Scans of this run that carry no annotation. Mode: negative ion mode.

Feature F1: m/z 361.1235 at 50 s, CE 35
[61.9878, 100], [88.0020, 8], [216.8053, 6], [250.1530, 8], [328.8254, 6]

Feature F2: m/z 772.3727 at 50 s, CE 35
[86.9939, 13], [100.9328, 39], [104.8699, 12], [107.0024, 15], [112.0447, 15], [115.9198, 19], [135.8418, 20], [149.9736, 25], [158.9744, 100], [159.0715, 23], [342.1979, 23], [361.1105, 28], [406.9163, 27], [462.2835, 34], [528.1046, 27], [676.1374, 29], [726.4749, 28]

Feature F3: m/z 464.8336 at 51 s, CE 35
[68.9166, 19], [112.0245, 17], [128.9334, 16], [132.0929, 15], [260.8718, 100], [328.8584, 27], [396.8501, 17], [455.1184, 17]

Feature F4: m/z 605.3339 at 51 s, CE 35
[100.9329, 100], [112.9853, 21], [115.9199, 47], [120.9345, 17], [158.9745, 99], [192.9530, 19], [236.1158, 17], [268.8795, 17]

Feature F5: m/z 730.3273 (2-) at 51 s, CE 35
[125.9951, 14], [128.4676, 13], [147.2306, 15], [158.3473, 15], [158.9748, 32], [173.4085, 100], [225.5153, 18], [233.0559, 19], [234.2741, 15], [253.0049, 15], [287.7421, 18], [462.2827, 24], [552.3329, 20], [594.3799, 46], [684.4310, 48], [894.0358, 18]

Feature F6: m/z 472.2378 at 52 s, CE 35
[72.9177, 9], [79.5786, 8], [79.7154, 9], [87.1964, 8], [108.5991, 8], [119.2235, 8], [119.3584, 7], [126.4188, 8], [173.4076, 100], [210.4030, 8], [281.3416, 10], [350.0082, 8], [375.4902, 9]

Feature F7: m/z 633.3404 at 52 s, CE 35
[81.0326, 8], [82.7804, 7], [94.6693, 8], [122.2161, 7], [155.7669, 8], [173.4073, 100], [176.3134, 8], [223.1599, 7], [233.5257, 7], [454.7761, 8]

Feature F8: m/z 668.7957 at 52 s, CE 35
[110.0755, 46], [113.0352, 44], [124.0566, 60], [142.0775, 47], [152.1057, 49], [275.9856, 50], [328.8598, 100], [440.8802, 53], [464.8310, 53], [468.7203, 58], [515.3898, 52], [663.1958, 65]

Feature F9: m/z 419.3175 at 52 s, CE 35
[70.8860, 19], [89.0238, 100], [89.0637, 21], [92.8761, 21], [97.0213, 19], [102.9109, 20], [217.1773, 24], [223.9778, 24], [264.2591, 24], [297.1641, 24], [357.2813, 33]

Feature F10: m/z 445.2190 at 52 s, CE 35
[68.9952, 37], [103.9842, 5], [104.9533, 8], [112.0930, 5], [112.9849, 100], [131.0398, 5], [143.0454, 5], [151.0604, 5], [152.9085, 5], [231.7746, 5], [304.8551, 6]

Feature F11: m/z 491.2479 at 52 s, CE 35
[100.9330, 100], [115.9200, 53], [158.9746, 71], [195.8418, 7], [222.9867, 8], [244.2163, 8], [331.2650, 7], [373.8654, 9], [436.8780, 8], [445.3516, 8]

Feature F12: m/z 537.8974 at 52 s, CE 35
[129.9750, 100], [161.2059, 48], [203.9825, 53], [306.3750, 46], [324.6642, 50], [324.7403, 43], [487.3075, 49]

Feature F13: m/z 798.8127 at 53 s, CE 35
[104.8784, 54], [153.8343, 49], [186.9289, 63], [191.2474, 48], [201.8010, 57], [207.1734, 49], [254.9155, 100], [263.1694, 56], [283.9334, 60], [300.0867, 67], [343.9122, 74], [362.3612, 64], [396.0242, 60], [452.0746, 60], [533.4875, 59], [548.5192, 58], [556.7050, 60], [681.7464, 69]

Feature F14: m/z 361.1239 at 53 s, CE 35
[61.9878, 100], [79.8693, 6], [94.1235, 6], [111.0041, 5], [119.9309, 5], [122.9656, 6], [188.8842, 5]

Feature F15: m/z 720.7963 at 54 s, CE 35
[89.9431, 69], [301.7419, 59], [312.8757, 82], [362.9380, 69], [367.9065, 54], [380.8636, 100], [396.3957, 57], [417.2234, 64], [453.4142, 62]

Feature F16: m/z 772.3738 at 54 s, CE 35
[88.9859, 20], [100.9328, 54], [103.0279, 22], [108.9156, 23], [114.1367, 22], [115.9200, 50], [158.9743, 100], [246.9869, 34], [251.8297, 45], [406.1723, 45], [726.4801, 43]

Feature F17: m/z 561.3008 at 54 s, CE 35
[110.4046, 13], [112.9849, 22], [146.6364, 14], [147.2906, 14], [147.2989, 17], [147.3088, 47], [147.3189, 43], [147.3268, 26], [147.3374, 19], [147.3450, 11], [173.4048, 100], [220.1771, 16], [221.5383, 16], [221.7032, 13], [235.2921, 13], [306.5892, 13], [307.5358, 13]

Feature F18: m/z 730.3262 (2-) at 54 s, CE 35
[136.4134, 7], [158.9743, 16], [160.5444, 8], [169.8264, 8], [173.4074, 100], [298.0730, 10], [400.4559, 9], [410.5892, 9], [462.2840, 14], [552.3323, 18], [588.6459, 9], [684.4294, 21], [1021.1706, 9], [1022.0353, 10]

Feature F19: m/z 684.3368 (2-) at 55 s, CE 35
[147.2729, 26], [147.2902, 30], [147.2994, 35], [147.3091, 100], [147.3193, 58], [147.3282, 43], [147.3369, 37], [173.4013, 90], [173.4105, 73], [182.5992, 27], [210.1739, 26], [211.0040, 26], [226.7198, 31], [489.2859, 30], [808.5048, 34], [834.8826, 32], [889.4717, 35], [1162.5752, 36]

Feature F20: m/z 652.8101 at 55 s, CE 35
[104.8758, 41], [104.9912, 41], [148.8168, 43], [244.8868, 100], [266.7428, 41], [403.2166, 40], [492.3203, 54], [576.8334, 47], [626.1236, 52]

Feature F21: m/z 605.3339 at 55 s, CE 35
[100.9329, 100], [112.9847, 23], [115.9201, 35], [128.1255, 16], [139.1559, 16], [158.9745, 83], [433.3373, 22]

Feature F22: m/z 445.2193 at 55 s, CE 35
[68.9952, 30], [104.9532, 7], [112.9848, 100], [169.9654, 5], [242.0127, 5], [349.9098, 5], [441.0894, 5]

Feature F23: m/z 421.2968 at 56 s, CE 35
[89.0238, 100], [136.8984, 25], [242.9142, 30], [357.2804, 83]

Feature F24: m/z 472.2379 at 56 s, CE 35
[83.9298, 83], [147.1457, 97], [159.9472, 85], [222.9124, 100], [224.7457, 94], [331.3399, 88]

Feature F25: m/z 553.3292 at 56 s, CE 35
[73.0331, 45], [77.9762, 42], [100.9330, 86], [115.9202, 94], [158.9751, 100], [230.9900, 45], [289.0695, 53], [312.2478, 56], [330.9903, 47], [395.7263, 49], [534.7516, 50]

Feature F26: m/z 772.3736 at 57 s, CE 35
[100.9328, 100], [115.9200, 36], [143.1475, 30], [152.8717, 34], [158.9746, 84], [168.0927, 34], [199.0104, 34], [220.0356, 35], [312.3257, 37], [356.2664, 38], [369.4120, 39], [567.8061, 45], [630.5253, 49], [636.0919, 51], [663.8978, 43], [707.0273, 42]

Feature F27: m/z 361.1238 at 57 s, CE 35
[61.9878, 100], [97.8807, 5], [112.9846, 6], [220.9659, 6]

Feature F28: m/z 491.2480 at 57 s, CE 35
[70.0869, 7], [100.9329, 86], [112.9846, 8], [115.9199, 54], [158.9745, 100], [257.8719, 9], [464.6761, 8]

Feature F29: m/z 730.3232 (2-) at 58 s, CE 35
[138.2677, 24], [147.2948, 34], [147.3043, 44], [147.3136, 100], [147.3242, 38], [147.3319, 36], [147.3412, 24], [158.9746, 62], [169.2060, 26], [173.4007, 90], [173.4101, 100], [206.3529, 24], [223.1152, 26], [354.3719, 29], [380.9897, 28], [552.3337, 65], [684.4271, 35], [1302.2383, 33]

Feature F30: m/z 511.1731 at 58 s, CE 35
[102.9561, 100], [104.8901, 18], [110.8841, 22], [112.9848, 39], [163.0803, 20], [234.9048, 24], [237.8023, 20], [238.9302, 70], [318.9329, 24], [333.0718, 78], [425.3310, 22], [457.0645, 21], [465.1688, 81], [468.1116, 22]

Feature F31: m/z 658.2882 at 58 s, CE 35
[97.9927, 7], [100.9329, 8], [103.9535, 6], [115.9201, 8], [144.8530, 7], [158.9745, 18], [162.9550, 6], [226.0292, 6], [250.8755, 7], [271.1146, 7], [272.7036, 7], [277.9951, 7], [375.2376, 17], [395.7014, 7], [462.2832, 11], [480.2951, 100], [508.7963, 8], [612.3912, 66]

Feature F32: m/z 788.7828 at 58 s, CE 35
[88.9564, 36], [110.1400, 60], [145.9340, 64], [147.0269, 63], [173.9073, 81], [380.7003, 86], [427.8588, 93], [447.4047, 81], [731.7524, 100]

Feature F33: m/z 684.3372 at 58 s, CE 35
[101.1310, 59], [107.8892, 58], [112.9849, 100], [177.2130, 61], [185.2182, 59], [238.2477, 61], [293.1705, 58], [361.1510, 59], [376.9512, 59], [433.3596, 55], [578.4945, 75], [643.7522, 63]

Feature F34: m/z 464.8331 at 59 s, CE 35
[179.9443, 15], [196.9708, 14], [260.8719, 100], [301.1437, 15], [328.8584, 38], [396.8463, 15], [423.1877, 15], [428.6754, 13]

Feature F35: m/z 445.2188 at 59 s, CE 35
[68.9952, 35], [83.9033, 4], [104.9534, 5], [112.9849, 100], [240.9270, 5], [316.3453, 5], [380.9717, 4]

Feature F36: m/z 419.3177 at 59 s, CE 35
[88.9231, 19], [89.0238, 100], [148.9560, 33], [165.9810, 23], [192.9287, 23], [228.1051, 23], [277.3004, 21], [328.8722, 26], [357.2816, 45]

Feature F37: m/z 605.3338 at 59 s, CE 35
[100.9329, 95], [112.9848, 26], [115.9199, 70], [158.9745, 100], [251.8384, 21], [384.8737, 21], [441.8133, 23]

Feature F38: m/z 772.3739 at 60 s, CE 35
[98.8808, 25], [100.9329, 100], [115.9198, 49], [152.9640, 33], [158.9745, 98], [267.7491, 41], [372.1422, 61], [462.2853, 51], [499.5821, 47], [594.3793, 92]

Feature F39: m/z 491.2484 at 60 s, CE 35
[78.9885, 11], [100.9330, 96], [115.9200, 58], [130.8402, 10], [158.9745, 100], [200.1602, 9], [248.8016, 11], [326.9561, 10], [355.9496, 9], [445.3495, 10], [482.3566, 11]

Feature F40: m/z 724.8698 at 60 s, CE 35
[104.8458, 52], [104.9418, 46], [111.0357, 49], [112.9856, 100], [122.9454, 39], [248.9001, 70], [276.2982, 45], [384.8746, 50], [384.9337, 47], [457.8187, 49], [537.0834, 47], [552.9742, 49]

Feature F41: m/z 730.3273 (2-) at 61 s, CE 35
[125.4083, 7], [131.0008, 6], [134.9523, 7], [135.6241, 7], [137.9462, 8], [158.9746, 23], [173.4032, 100], [173.4128, 21], [176.7703, 8], [212.3828, 8], [239.9000, 10], [254.9634, 9], [299.9256, 8], [552.3261, 17], [594.3823, 16], [647.3228, 10], [684.4327, 19], [1441.5040, 12]

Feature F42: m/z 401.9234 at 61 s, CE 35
[74.2561, 10], [79.1247, 12], [83.7302, 11], [86.8560, 10], [94.5398, 10], [97.1405, 11], [97.1454, 10], [97.3042, 11], [129.9749, 39], [173.4050, 100], [175.9496, 10], [176.3436, 14], [219.7141, 13], [265.8906, 12]

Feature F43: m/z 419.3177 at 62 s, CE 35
[71.0149, 27], [89.0238, 100], [148.9563, 25], [357.2809, 51]

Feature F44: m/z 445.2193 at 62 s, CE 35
[68.9952, 41], [78.0617, 5], [97.9564, 6], [104.9532, 8], [112.9848, 100], [123.8310, 5], [196.0362, 5], [240.0967, 4], [327.8348, 4], [334.9047, 5], [371.8792, 5], [408.2700, 5]

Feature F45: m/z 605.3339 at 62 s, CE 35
[100.9329, 83], [115.9201, 73], [158.9745, 100], [182.2127, 21], [203.0136, 19], [245.7778, 21], [299.2637, 19], [358.7455, 20], [403.4554, 21], [412.4543, 23], [587.6293, 21], [588.9760, 23]

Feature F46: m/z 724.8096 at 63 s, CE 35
[87.0064, 57], [105.9641, 63], [112.9854, 98], [183.9758, 68], [190.7741, 61], [248.8995, 100], [400.9098, 75], [695.1700, 63]

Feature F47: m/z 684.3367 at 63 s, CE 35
[108.0397, 49], [112.9850, 100], [167.9136, 46], [172.0725, 46], [182.1518, 68], [234.9700, 56], [235.9349, 47], [318.2731, 53], [328.8920, 44]

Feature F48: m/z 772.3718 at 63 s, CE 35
[85.9299, 29], [100.9327, 71], [115.9197, 42], [141.9391, 50], [158.9743, 100], [172.1005, 48], [174.0325, 49], [257.2212, 63], [258.9209, 54], [264.9622, 65], [346.9509, 57], [442.0212, 77], [498.5452, 58]

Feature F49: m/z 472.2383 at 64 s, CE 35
[69.1028, 97], [70.9148, 77], [119.1204, 100], [198.0299, 90]

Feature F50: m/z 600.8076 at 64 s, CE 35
[93.0151, 24], [107.0247, 26], [260.8716, 100], [325.2368, 24], [328.8595, 40], [343.3739, 23], [346.1440, 29], [347.2845, 28], [348.4228, 23], [374.0870, 26], [396.8474, 43], [425.8224, 23], [464.8342, 34], [497.8727, 25]

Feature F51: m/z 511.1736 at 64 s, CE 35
[102.9561, 100], [112.9851, 52], [146.1826, 22], [184.0255, 24], [238.9298, 64], [260.2981, 22], [306.9183, 45], [308.9634, 22], [333.0720, 64], [465.1697, 39]

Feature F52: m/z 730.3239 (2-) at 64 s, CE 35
[129.4782, 6], [129.5831, 7], [140.4228, 7], [143.8443, 7], [155.8294, 7], [158.9745, 16], [171.1225, 7], [173.4033, 100], [173.4127, 20], [175.8475, 7], [206.5535, 8], [212.9977, 8], [263.7272, 8], [290.6906, 9], [395.7954, 9], [552.3336, 20], [594.3811, 14], [684.4313, 25]

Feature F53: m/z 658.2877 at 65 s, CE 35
[89.9229, 7], [114.9657, 8], [158.9741, 8], [234.2554, 8], [248.2570, 10], [353.1103, 9], [375.2372, 18], [462.2845, 19], [464.4576, 10], [480.2951, 100], [612.3921, 68]

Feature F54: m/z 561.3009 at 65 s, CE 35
[79.8901, 30], [112.9848, 100], [130.0051, 37], [244.0753, 47], [276.7185, 35]

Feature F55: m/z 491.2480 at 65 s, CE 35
[80.0358, 6], [90.8781, 6], [100.9329, 100], [115.9199, 35], [134.0079, 6], [139.0721, 6], [158.9745, 83], [166.8931, 7], [229.0106, 6], [337.0962, 7]

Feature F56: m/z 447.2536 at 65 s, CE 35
[66.8827, 10], [68.9952, 18], [112.9420, 10], [112.9849, 54], [137.0797, 14], [146.9603, 36], [174.9551, 100], [208.1266, 12], [242.9419, 31], [361.9257, 10], [434.2976, 11]

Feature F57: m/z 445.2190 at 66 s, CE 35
[68.9952, 36], [80.9589, 6], [104.9530, 10], [112.9848, 100], [161.1375, 5], [168.9872, 6], [188.0343, 6], [327.7610, 5], [416.3438, 6]

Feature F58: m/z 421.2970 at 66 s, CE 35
[83.9941, 24], [89.0238, 100], [98.8834, 25], [101.9547, 26], [148.9564, 30], [155.0494, 25], [284.9297, 44], [340.6516, 31]

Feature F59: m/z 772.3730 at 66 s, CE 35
[100.9329, 69], [115.9201, 37], [137.0873, 30], [142.9613, 34], [158.9743, 100], [267.8332, 36], [289.8003, 42], [575.9883, 44], [594.3763, 46], [634.6802, 46]

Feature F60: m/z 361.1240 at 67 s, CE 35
[61.9878, 100], [80.9575, 5], [335.9231, 6], [350.0035, 6]

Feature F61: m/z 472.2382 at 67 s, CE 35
[90.9359, 95], [111.8563, 94], [136.1770, 80], [177.0658, 100], [397.1675, 94]

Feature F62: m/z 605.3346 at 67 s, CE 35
[82.9501, 18], [100.9330, 98], [112.9852, 29], [115.9199, 60], [149.0120, 19], [158.9745, 100], [283.7689, 23], [335.3424, 18]

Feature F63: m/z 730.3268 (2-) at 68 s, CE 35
[135.2809, 25], [144.3113, 23], [158.9746, 51], [173.4010, 93], [173.4103, 100], [173.7743, 28], [175.8443, 30], [179.9587, 25], [184.3539, 28], [222.2471, 33], [276.6141, 31], [369.4534, 29], [373.6105, 36], [374.2731, 35], [424.9528, 39], [552.3379, 75], [575.7986, 39], [684.4294, 64]

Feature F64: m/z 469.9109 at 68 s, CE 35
[86.0339, 25], [102.0287, 25], [129.9749, 100], [204.7580, 29], [293.9327, 29], [341.0461, 27]

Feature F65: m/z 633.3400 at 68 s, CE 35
[109.9361, 79], [116.0500, 78], [118.8474, 73], [135.0252, 94], [193.8730, 84], [293.8424, 75], [309.8376, 97], [329.8845, 85], [381.3701, 89], [447.1565, 81], [577.6836, 100]

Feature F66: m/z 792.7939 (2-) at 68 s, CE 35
[133.0401, 11], [141.9947, 11], [147.2692, 14], [147.2954, 26], [147.3049, 24], [147.3138, 63], [147.3238, 21], [147.3409, 13], [172.5731, 17], [173.2161, 11], [173.4080, 100], [242.5525, 16], [319.6162, 16], [520.8474, 17], [746.4002, 24], [835.8253, 16], [911.3779, 17], [1513.0255, 17]

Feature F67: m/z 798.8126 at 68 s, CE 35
[104.9834, 33], [107.9469, 40], [112.9849, 47], [119.9690, 36], [225.0919, 63], [254.9157, 100], [308.1024, 62], [322.9008, 61], [331.3930, 69], [390.8914, 87], [413.2599, 61], [502.0498, 65], [599.6638, 63], [729.1803, 66]

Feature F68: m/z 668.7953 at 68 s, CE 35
[82.1017, 60], [108.0165, 65], [112.9848, 64], [119.9063, 57], [155.8882, 67], [163.1846, 69], [173.0768, 64], [175.1462, 57], [182.9295, 59], [236.1271, 68], [260.8725, 68], [304.1195, 55], [328.8582, 100], [343.1426, 55], [348.2353, 57], [485.4232, 67]

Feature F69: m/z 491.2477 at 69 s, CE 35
[77.0499, 8], [100.9329, 100], [104.0607, 8], [115.9200, 53], [129.0336, 9], [158.9745, 92], [201.0327, 8], [329.8619, 9], [408.7604, 9], [409.2071, 8], [445.3513, 13], [462.7662, 9]

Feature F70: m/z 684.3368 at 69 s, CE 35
[107.0655, 33], [112.9847, 100], [182.0626, 36], [218.9653, 35], [334.9580, 38], [370.0573, 39], [379.0274, 39], [471.9695, 35]

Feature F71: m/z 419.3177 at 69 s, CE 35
[89.0238, 100], [200.1811, 20], [214.1017, 24], [357.2810, 36], [362.0560, 25], [371.1903, 26]

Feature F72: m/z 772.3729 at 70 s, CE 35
[100.9328, 43], [112.8969, 18], [114.9513, 24], [122.1187, 19], [158.9744, 100], [205.0490, 25], [231.8876, 30], [288.1241, 30], [509.1714, 34], [638.8325, 30], [647.2659, 31]

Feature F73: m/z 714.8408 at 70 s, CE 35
[99.6229, 16], [147.2875, 18], [147.2959, 32], [147.3044, 51], [147.3149, 79], [147.3238, 33], [147.3329, 30], [147.3422, 17], [173.4023, 100], [173.4116, 43], [175.1886, 18], [232.2997, 16], [351.6700, 19]

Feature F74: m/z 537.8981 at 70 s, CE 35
[77.0975, 42], [108.0355, 43], [129.9750, 100], [144.0233, 48], [190.9170, 50], [265.9502, 52], [302.7966, 47], [308.2439, 43], [342.8757, 41]

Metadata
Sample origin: Homo sapiens
Acquired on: Obitrap ID-X Tribrid
Time: 2-10 days (fresh, pre-placement)
Decomposition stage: Fresh
Material: tibial bone
Clinical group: deceased body donor
Method: HILIC, negative ESI, metabolomics
Project: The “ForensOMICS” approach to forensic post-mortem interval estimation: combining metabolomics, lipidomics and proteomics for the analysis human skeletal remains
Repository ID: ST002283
